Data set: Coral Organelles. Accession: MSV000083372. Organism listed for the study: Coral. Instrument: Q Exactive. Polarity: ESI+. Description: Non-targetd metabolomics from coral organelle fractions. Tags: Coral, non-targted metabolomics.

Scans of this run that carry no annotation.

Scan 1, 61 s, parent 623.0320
(540.007,999) (623.033,862) (477.991,364) (558.020,348) (455.991,257) (475.992,229) (393.970,223) (413.977,201) (331.953,183) (415.972,166).

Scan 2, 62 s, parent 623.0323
(540.005,999) (623.032,888) (477.987,392) (558.016,339) (475.992,216) (393.969,214) (455.987,196) (413.975,128) (415.969,118) (541.006,104).

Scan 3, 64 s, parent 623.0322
(623.027,999) (540.004,945) (477.990,354) (558.013,314) (393.970,222) (475.996,194) (455.988,189) (415.971,159) (331.955,137) (413.977,122).

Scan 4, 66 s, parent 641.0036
(602.030,999) (603.041,230) (603.017,217) (582.022,162) (538.032,95) (483.659,79) (248.975,78) (622.038,76) (601.935,75) (518.013,63).

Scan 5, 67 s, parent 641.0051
(602.023,999) (603.027,229) (582.023,120) (622.024,95) (311.939,85) (542.020,82).

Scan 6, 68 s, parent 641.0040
(602.022,999) (603.014,140) (641.004,95) (601.912,74) (602.962,69) (476.964,54) (455.974,47) (271.936,47) (310.999,47) (540.013,47).

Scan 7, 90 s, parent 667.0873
(622.031,999) (623.040,193) (540.005,125) (393.969,62) (477.990,59) (269.935,49) (624.033,45) (602.043,44) (557.989,41) (124.040,34).

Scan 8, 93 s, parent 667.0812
(622.029,999) (623.022,144) (540.016,112) (602.024,70) (624.030,53) (477.990,50) (477.936,31).

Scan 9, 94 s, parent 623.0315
(540.005,999) (623.031,899) (477.989,394) (558.017,338) (393.969,251) (475.993,248) (455.987,202) (413.976,171) (415.971,154) (541.009,121).

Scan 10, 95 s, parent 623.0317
(540.005,999) (623.031,959) (477.988,393) (558.015,317) (475.994,214) (393.969,199) (455.986,193) (413.974,128) (415.970,124) (541.008,121).

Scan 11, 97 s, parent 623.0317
(540.005,999) (623.032,990) (477.990,365) (558.017,333) (475.992,219) (455.988,215) (393.968,210) (415.971,159) (413.976,155) (541.005,122).

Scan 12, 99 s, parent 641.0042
(602.026,999) (603.017,210) (582.017,162) (640.995,98) (455.984,86) (604.023,75) (231.980,69) (359.250,62) (517.994,61) (409.159,59).

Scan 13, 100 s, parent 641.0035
(602.021,999) (640.997,205) (603.024,190) (601.956,121) (582.017,103) (602.975,95) (290.926,79) (372.909,65) (416.971,60) (622.028,58).

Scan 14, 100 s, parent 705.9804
(644.014,999) (602.015,725) (705.980,290) (622.053,145) (581.999,139) (645.010,122) (685.982,97) (394.020,84) (533.772,76) (685.941,63).

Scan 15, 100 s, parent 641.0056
(602.026,999) (601.950,146) (582.021,145) (641.012,144) (539.997,135) (520.010,81) (583.019,61) (603.043,58) (562.011,56) (127.995,49).

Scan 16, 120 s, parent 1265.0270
(644.015,999) (645.050,140) (622.025,105) (644.997,103) (646.066,85) (1098.825,71) (646.037,68) (771.218,66) (524.728,55) (318.916,53).

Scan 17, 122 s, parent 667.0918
(622.030,999) (623.043,170) (558.014,135) (602.033,70) (415.974,53) (539.994,51) (299.063,49) (659.960,49) (440.933,48) (637.996,44).

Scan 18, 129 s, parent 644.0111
(602.025,999) (644.020,858) (603.031,141) (455.990,136) (538.018,114) (582.013,106) (602.985,104) (562.009,90) (540.006,85) (147.949,80).

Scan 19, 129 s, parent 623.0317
(623.030,999) (540.005,975) (477.989,362) (558.017,280) (475.995,196) (393.969,189) (455.988,186) (413.977,152) (415.973,147) (541.008,127).

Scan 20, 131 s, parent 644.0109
(602.030,999) (644.019,492) (518.002,153) (393.967,147) (582.032,137) (639.970,126) (254.934,95) (603.053,90) (330.936,83) (622.017,83).

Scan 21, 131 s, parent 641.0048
(602.023,999) (603.026,211) (641.002,143) (520.009,125) (582.004,88) (518.027,87) (540.009,78) (455.999,63) (541.021,49) (282.922,47).

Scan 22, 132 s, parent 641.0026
(602.024,999) (641.009,158) (603.033,149) (601.967,86) (519.999,74) (582.026,74) (518.003,53) (456.004,49) (539.999,45) (583.025,42).

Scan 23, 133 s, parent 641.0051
(602.024,999) (603.030,199) (641.004,113) (601.924,96) (583.013,89) (604.028,61) (248.978,57) (602.944,54) (538.026,52) (619.964,52).

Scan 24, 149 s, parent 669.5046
(622.030,999) (540.007,240) (623.020,157) (602.026,136) (455.997,71) (304.946,64) (478.004,57) (455.948,55) (602.722,54) (517.999,53).

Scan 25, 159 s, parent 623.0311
(540.006,999) (623.029,927) (477.991,402) (558.018,368) (393.969,250) (475.992,231) (455.986,229) (413.975,169) (415.972,145) (541.010,133).

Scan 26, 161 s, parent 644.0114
(602.020,999) (644.007,397) (539.996,200) (517.994,172) (603.018,172) (542.015,113) (582.008,112) (538.017,86) (637.957,81) (475.980,78).

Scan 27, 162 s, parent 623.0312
(540.005,999) (623.032,930) (477.989,379) (558.014,302) (475.992,246) (393.969,204) (455.986,178) (541.009,148) (415.971,133) (413.974,120).

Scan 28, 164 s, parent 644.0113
(602.021,999) (644.005,463) (518.002,196) (603.019,177) (639.969,103) (582.027,98) (637.967,98) (455.986,92) (617.976,75) (641.043,73).

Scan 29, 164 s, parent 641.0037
(602.023,999) (603.024,250) (641.003,202) (539.995,86) (604.033,72) (619.954,59) (478.000,51) (517.990,46) (314.975,44) (621.997,44).

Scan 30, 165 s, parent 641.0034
(602.023,999) (641.001,245) (603.030,179) (637.979,118) (582.037,105) (583.018,81) (540.007,69) (622.019,57) (617.963,55) (631.018,47).

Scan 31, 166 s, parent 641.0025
(602.022,999) (603.024,242) (582.021,153) (518.001,98) (540.014,79) (637.974,71) (622.040,62) (245.937,60) (456.992,56) (413.984,52).

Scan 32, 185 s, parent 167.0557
(151.025,999) (133.014,668) (111.020,257) (150.039,230) (121.082,215) (120.081,209) (124.091,209) (149.040,197) (134.989,185).

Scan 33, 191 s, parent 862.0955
(241.067,999) (181.046,281) (644.012,198) (239.092,111) (379.305,77) (242.063,74) (159.064,70) (672.661,66) (735.982,66) (708.927,63).

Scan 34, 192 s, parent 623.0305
(540.004,999) (623.030,912) (477.987,399) (558.015,343) (475.991,259) (393.969,244) (455.987,198) (413.975,176) (415.971,148) (541.004,126).

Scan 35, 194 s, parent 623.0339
(540.002,999) (623.027,932) (477.985,420) (558.014,358) (475.992,281) (393.968,250) (455.985,207) (415.969,162) (413.973,157) (331.952,138).

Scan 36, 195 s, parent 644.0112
(602.022,999) (644.008,422) (603.023,249) (540.015,90) (562.012,86) (582.020,79) (455.985,76) (264.166,70) (598.992,64) (636.039,64).

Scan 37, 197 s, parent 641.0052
(602.022,999) (603.030,236) (582.010,125) (518.009,84) (602.972,77) (165.008,56) (540.010,56) (517.974,55) (542.120,54) (464.952,48).

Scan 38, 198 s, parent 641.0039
(602.027,999) (603.029,171) (641.006,115) (582.016,94) (345.164,74) (540.017,71) (375.068,66) (637.982,62) (348.159,61) (305.703,60).

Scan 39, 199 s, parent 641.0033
(602.017,999) (582.018,173) (540.004,87) (517.996,76) (601.920,61) (603.014,61) (362.237,59) (534.016,56) (157.097,54) (523.134,54).

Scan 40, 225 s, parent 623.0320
(540.007,999) (623.032,918) (477.988,430) (558.018,374) (475.994,241) (393.969,230) (455.987,201) (413.976,169) (415.972,145) (331.953,132).

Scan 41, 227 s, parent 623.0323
(540.003,999) (623.029,917) (558.013,378) (477.984,363) (393.966,252) (475.988,237) (455.983,175) (413.972,138) (415.969,132) (541.006,120).

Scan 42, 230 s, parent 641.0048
(602.016,999) (603.016,226) (601.956,186) (157.047,74) (349.959,71) (601.879,66) (577.915,64) (257.082,60) (615.957,60) (519.982,59).

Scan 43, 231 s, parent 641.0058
(602.021,999) (603.031,144) (540.005,134) (640.996,126) (582.030,99) (622.047,83) (518.007,81) (444.031,78) (480.823,75) (597.136,68).

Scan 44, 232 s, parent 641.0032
(602.025,999) (641.011,214) (582.015,160) (603.040,83) (280.974,82) (304.785,74) (518.002,73) (602.999,73) (462.133,67) (397.994,63).

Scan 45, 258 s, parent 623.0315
(540.006,999) (623.032,926) (477.990,378) (558.017,333) (393.969,227) (475.994,227) (455.987,214) (415.972,151) (413.977,147) (541.010,130).

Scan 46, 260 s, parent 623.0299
(540.005,999) (623.032,928) (477.987,395) (558.015,315) (393.969,230) (475.992,225) (455.986,199) (413.975,157) (415.970,147) (331.952,119).

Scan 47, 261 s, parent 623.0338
(623.025,999) (540.003,995) (477.987,454) (558.014,400) (475.991,274) (393.970,269) (455.988,226) (413.977,177) (415.972,155) (331.952,137).

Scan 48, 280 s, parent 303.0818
(149.023,999) (237.104,246) (150.034,104) (121.032,69) (160.025,69) (240.911,69) (272.076,69) (303.080,69) (150.069,63) (246.078,58).

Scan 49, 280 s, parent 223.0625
(191.000,999) (209.011,999) (167.997,626) (166.985,505) (207.025,430) (184.910,328) (215.030,324) (151.025,320) (107.055,313) (126.100,313).

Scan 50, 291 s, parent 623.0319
(540.006,999) (623.032,963) (477.988,412) (558.018,345) (475.994,262) (393.970,253) (455.986,222) (415.972,156) (413.976,150) (331.953,148).

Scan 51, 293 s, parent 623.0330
(540.006,999) (623.032,889) (477.988,399) (558.015,359) (475.994,245) (393.970,221) (455.987,187) (415.971,166) (413.976,153) (541.009,132).

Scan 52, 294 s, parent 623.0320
(540.006,999) (623.033,969) (477.989,403) (558.019,339) (393.971,218) (475.993,207) (455.986,193) (413.975,151) (541.009,131) (415.971,126).

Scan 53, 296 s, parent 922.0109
(922.013,999) (622.030,115) (644.008,39) (585.906,38) (407.813,37) (597.254,37) (789.976,36) (539.137,34) (177.016,34) (758.908,34).

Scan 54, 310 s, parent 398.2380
(398.240,999) (133.971,131) (115.960,71) (149.057,47) (267.123,44) (131.979,44) (219.180,43) (170.972,42) (353.960,37) (192.179,37).

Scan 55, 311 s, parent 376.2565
(376.257,999) (293.189,357) (292.198,287) (302.189,287) (209.127,209) (275.171,127) (126.055,119) (218.125,92) (219.116,69) (210.139,68).

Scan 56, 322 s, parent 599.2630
(311.125,999) (142.939,296) (312.130,162) (313.128,83) (599.269,46) (144.929,42) (181.985,36) (209.134,36) (197.993,35) (329.103,33).

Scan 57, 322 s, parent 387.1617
(190.953,999) (208.964,330) (172.942,317) (136.920,304) (341.132,241) (154.932,152) (213.968,132) (192.955,90) (359.142,64) (342.137,58).

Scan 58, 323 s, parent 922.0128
(922.013,999) (341.129,151) (190.952,70) (359.147,55) (213.969,43) (394.826,27) (195.961,27) (790.023,25) (789.969,22) (360.146,21).

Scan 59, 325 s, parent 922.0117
(922.014,999) (341.134,208) (190.952,92) (311.130,50) (359.132,40) (323.118,40) (677.980,28) (208.961,27) (343.118,26) (509.320,24).

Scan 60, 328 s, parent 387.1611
(190.953,999) (172.943,414) (341.131,352) (136.921,317) (154.933,256) (208.967,182) (261.172,142) (264.919,124) (359.138,113) (213.963,81).
